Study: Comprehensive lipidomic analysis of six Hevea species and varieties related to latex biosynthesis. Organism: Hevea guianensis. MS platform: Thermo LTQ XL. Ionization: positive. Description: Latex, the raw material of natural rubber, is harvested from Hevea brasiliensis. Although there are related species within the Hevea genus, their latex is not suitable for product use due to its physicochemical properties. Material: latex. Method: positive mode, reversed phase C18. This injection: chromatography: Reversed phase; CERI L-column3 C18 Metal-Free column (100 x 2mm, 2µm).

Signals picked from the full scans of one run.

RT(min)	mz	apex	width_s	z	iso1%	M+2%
25.57	994.8	1.6e6	24	1	67	24
25.57	1015.7	9.0e5	17	1	68	29
25.57	305.2	2.0e5	39	1	19	-
25.57	669.5	1.6e5	21	1	35	-
25.57	1202.3	1.5e5	14	1	102	-
25.57	977.9	1.3e5	11	-	-	-
25.57	977.6	1.1e5	14	-	-	-
25.57	977.9	1.1e5	14	-	-	-
25.57	977.6	9.7e4	17	-	-	-
25.57	1021.8	8.7e4	28	-	-	-
25.57	1084.7	8.0e4	21	-	-	-
25.57	977.5	4.6e4	14	-	-	-
25.63	977.7	1.7e7	11	1	32	-
25.63	909.7	1.8e5	14	1	66	-
25.63	905.7	1.2e5	14	-	-	-
25.63	810.7	1.1e5	14	1	71	-
25.63	1080.8	1.1e5	14	-	-	-
25.63	962.7	3.5e4	38	-	-	-
25.75	935.7	1.3e6	18	1	66	23
25.75	952.8	4.0e5	18	1	58	20
25.75	957.7	1.5e5	18	1	67	-
25.75	991.7	6.1e4	14	-	-	-
25.81	992.8	7.6e6	14	1	29	-
25.81	1036.8	2.3e6	14	1	76	26
25.81	1013.7	9.3e5	14	1	68	-
25.81	1029.7	6.6e5	14	1	65	27
25.81	706.6	1.3e5	14	1	53	-
25.81	734.6	1.1e5	14	1	61	-
25.81	973.7	9.9e4	14	1	57	-
25.81	919.7	7.3e4	10	-	-	-
25.81	429.3	7.1e4	14	-	-	-
25.81	991.7	7.0e4	14	-	-	-
25.81	991.8	6.1e4	14	-	-	-
25.81	1035.8	5.7e4	21	-	-	-
25.81	689.6	5.2e4	18	-	-	-
25.81	991.6	4.4e4	14	-	-	-
25.81	1098.7	3.7e4	14	-	-	-
25.81	1146.6	2.9e4	39	-	-	-
25.81	991.5	2.5e4	14	-	-	-
25.86	991.8	6.3e6	14	-	-	-
